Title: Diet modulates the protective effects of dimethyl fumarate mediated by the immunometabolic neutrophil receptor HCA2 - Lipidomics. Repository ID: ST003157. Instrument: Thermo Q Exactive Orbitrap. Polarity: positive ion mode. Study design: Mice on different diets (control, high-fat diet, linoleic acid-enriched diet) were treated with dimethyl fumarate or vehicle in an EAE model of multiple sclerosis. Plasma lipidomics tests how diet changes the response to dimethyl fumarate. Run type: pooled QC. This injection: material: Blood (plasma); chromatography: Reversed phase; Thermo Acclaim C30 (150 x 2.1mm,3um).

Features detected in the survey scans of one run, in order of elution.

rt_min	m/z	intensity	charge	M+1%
17.67	521.4550	2.9e6	1	34
17.67	731.5565	1.3e6	1	46
17.67	411.3454	1.1e6	1	31
17.67	1410.1843	4.3e5	-	-
17.67	783.5713	3.0e5	-	-
17.67	648.5603	2.4e5	-	-
17.67	823.5094	1.3e5	-	-
17.69	628.3728	2.6e6	1	45
17.69	1316.9332	2.4e5	1	80
17.69	751.6517	2.4e5	-	-
17.69	752.6498	2.4e5	-	-
17.69	906.7155	2.3e5	-	-
17.69	465.3926	2.1e5	-	-
17.69	988.7724	1.6e5	-	-
17.72	1339.2039	2.6e5	1	86
17.74	913.7442	1.8e5	-	-
17.74	960.7816	1.4e5	1	77
17.77	1128.3145	8.8e5	1	102
17.77	1408.1774	7.6e5	1	100
17.77	660.6256	6.1e5	1	43
17.77	638.6435	5.0e5	1	38
17.77	605.5475	3.4e5	1	40
17.77	631.5622	2.4e5	1	44
17.77	549.4868	2.1e5	1	41
17.77	608.6329	1.8e5	1	51
17.79	1434.1944	3.6e5	1	98
17.79	1411.1888	1.4e5	-	-
17.82	519.4403	3.2e6	1	38
17.82	757.5737	1.7e6	1	56
17.82	1460.2103	4.9e5	1	109
17.82	523.4718	2.8e5	1	37
17.82	764.6750	2.3e5	1	48
17.82	778.6648	1.8e5	1	48
17.82	777.6714	1.4e5	-	-
17.84	786.6591	3.4e5	1	62
17.84	547.4717	1.8e5	1	37
17.84	809.5868	1.2e5	-	-
17.87	791.6154	4.6e5	1	48
17.87	830.6978	4.2e5	1	52
17.89	657.5796	1.9e5	1	41
17.93	1391.2386	4.5e5	1	88
17.93	1738.4778	2.1e5	1	158
17.93	704.6525	1.3e5	1	65
17.96	632.6340	4.7e6	1	49
17.96	650.6446	2.3e6	1	49
17.96	1322.2642	5.6e5	1	94
17.96	614.6234	5.3e5	1	45
17.96	688.6002	3.0e5	1	45
17.99	735.5692	1.4e5	-	-
18.01	767.6164	7.8e5	1	52
18.01	762.6612	6.7e5	1	48
18.01	895.7364	6.0e5	1	49
18.01	921.7509	5.1e5	1	60
18.01	880.7155	2.4e5	1	55
18.04	737.5756	2.0e5	1	40
18.06	917.7211	5.7e5	1	59
18.06	599.5040	1.9e5	1	46
18.08	793.6325	1.7e6	1	53
18.08	788.6773	1.6e6	1	51
18.08	721.5786	6.3e5	1	48
18.08	699.5967	5.3e5	1	51
18.08	891.7050	3.9e5	1	61
18.08	912.7663	3.3e5	1	63
18.08	809.6089	2.4e5	-	-
18.08	886.7509	2.3e5	1	55
18.11	846.6954	2.5e5	1	55
18.11	837.6557	1.6e5	1	58
18.11	843.7346	1.3e5	1	55
18.13	711.5695	4.4e5	1	53
18.15	703.5857	1.1e6	1	46
18.15	698.6301	6.1e5	1	47
18.15	481.4254	1.6e5	1	30
18.18	817.6330	1.1e6	1	51
18.18	812.6776	8.9e5	1	61
18.18	872.7108	4.4e5	1	60
18.18	729.6012	4.1e5	1	49
18.18	724.6456	3.0e5	1	50
18.18	833.6061	1.6e5	1	71
18.20	1068.3511	3.1e6	1	104
18.23	945.6954	8.1e5	1	67
18.23	940.7422	7.3e5	1	67
18.23	843.6479	1.6e5	1	53
18.23	838.6939	1.4e5	1	48
18.25	1202.3363	8.2e5	1	109
18.25	893.7205	3.7e5	1	53
18.25	920.7401	3.0e5	-	-
18.25	888.7655	2.6e5	1	64
18.25	1813.4964	2.2e5	1	129
18.25	961.6689	1.5e5	1	78
18.28	995.7109	3.7e5	1	68
18.28	990.7534	3.3e5	1	67
18.28	1045.7262	1.5e5	1	91
18.28	1040.7688	1.5e5	1	81
18.28	919.6801	1.4e5	1	74
18.28	914.7248	1.2e5	1	77
18.31	674.6422	1.1e6	1	45
18.31	939.7046	3.1e5	-	-
18.31	934.7500	2.5e5	1	54
18.34	652.6603	7.1e5	1	48
18.34	846.7308	1.7e5	1	67
18.34	634.6499	1.5e5	1	38
18.36	869.7207	1.9e5	-	-
18.36	881.7584	1.7e5	-	-
18.36	855.7423	1.7e5	1	46
18.36	890.7805	1.3e5	1	64
18.36	1024.9027	1.2e5	1	66
18.36	885.6366	1.2e5	1	63
18.36	755.6161	1.1e5	1	46
18.38	833.5836	1.1e6	1	64
18.38	869.6628	7.5e5	1	65
18.38	864.7077	6.7e5	1	61
18.38	854.6761	5.2e5	1	58
18.38	840.6841	3.2e5	1	81
18.38	1612.2315	2.3e5	1	124
18.38	853.6817	2.2e5	-	-
18.38	713.5498	1.7e5	1	66
18.38	777.6178	1.4e5	1	58
18.38	867.7048	1.1e5	1	48
18.44	718.6682	1.2e5	1	58
18.46	967.8186	2.0e5	1	63
18.48	686.6422	7.2e5	1	43
18.48	646.6496	2.8e5	1	47
18.48	687.5689	2.6e5	1	46
18.48	316.1879	1.6e5	-	-
18.48	990.7906	1.5e5	1	73
18.48	664.6601	1.2e5	1	59
18.51	793.6313	1.1e6	1	57
18.51	788.6755	9.6e5	1	50
18.51	809.6078	1.6e5	-	-
18.56	971.7091	3.5e6	1	71
18.56	987.6836	6.5e5	1	67
18.56	1021.7249	5.9e5	1	67
18.56	937.6680	1.7e5	1	54
18.56	820.6510	1.6e5	1	33
18.58	966.7535	3.9e6	1	73
18.58	890.7217	1.3e6	1	72
18.58	895.6770	1.1e6	1	55
18.58	921.6929	1.1e6	1	66
18.58	1888.5097	3.0e5	1	93
18.61	1016.7649	8.5e5	1	57
18.61	854.7416	3.2e5	-	-
18.61	859.6963	2.8e5	1	66
18.61	988.8174	2.2e5	-	-
18.65	1433.2678	5.1e6	1	91
18.65	759.5875	3.8e6	1	54
18.65	785.5849	1.9e6	1	45
18.65	1428.1829	1.4e6	1	91
18.65	1459.2850	1.2e6	1	112
18.65	921.5610	8.2e5	1	65
18.65	721.6342	6.9e5	-	-
18.65	780.6795	6.6e5	-	-
18.65	811.6000	6.6e5	-	-
18.65	853.5734	5.6e5	1	48
18.65	919.7346	5.3e5	-	-
18.65	893.7181	4.8e5	-	-
18.65	947.5763	4.8e5	1	39
18.65	888.7642	4.5e5	1	81
18.65	894.7242	4.5e5	-	-
18.65	1057.5346	4.3e5	-	-
18.65	779.6862	4.1e5	-	-
18.65	923.7639	3.6e5	-	-
18.65	1480.2049	3.4e5	-	-
18.65	910.7485	2.5e5	1	64
18.65	892.7963	2.3e5	-	-
18.65	828.5928	2.2e5	-	-
18.65	946.6976	2.2e5	-	-
18.65	938.5509	1.8e5	-	-
18.65	960.7610	1.7e5	-	-
18.65	1616.3042	1.7e5	1	132
18.65	801.5737	1.4e5	-	-
18.67	840.7049	3.1e6	1	53
18.67	1143.3651	3.1e6	1	86
18.67	1142.3649	2.7e6	-	-
18.67	493.4235	2.4e6	1	33
18.67	1277.3513	2.1e6	1	97
18.67	916.7373	1.9e6	1	68
18.67	1454.1972	1.5e6	1	89
18.67	1276.3497	1.4e6	-	-
18.67	549.4864	1.4e6	1	44
18.67	753.6688	1.1e6	-	-
18.67	754.6629	8.2e5	1	54
18.67	767.6886	7.9e5	1	21
18.67	914.7786	6.4e5	1	67
18.67	989.5483	6.3e5	1	52
18.67	812.6059	5.8e5	-	-
18.67	802.5740	4.7e5	1	74
18.67	775.5570	4.1e5	-	-
18.67	1015.5632	3.8e5	-	-
18.67	1540.2674	3.4e5	1	127
18.67	726.6576	2.9e5	-	-
18.67	919.8136	2.5e5	-	-
18.67	369.3500	2.0e5	-	-
18.67	1003.5639	1.9e5	-	-
18.71	845.6607	1.2e6	1	70
18.71	897.7492	5.5e5	1	45
18.71	1592.2976	3.5e5	1	97
18.71	1354.2004	2.6e5	1	108
18.71	1567.2884	2.5e5	-	-
18.71	871.7338	2.2e5	1	58
18.71	918.8105	1.9e5	-	-
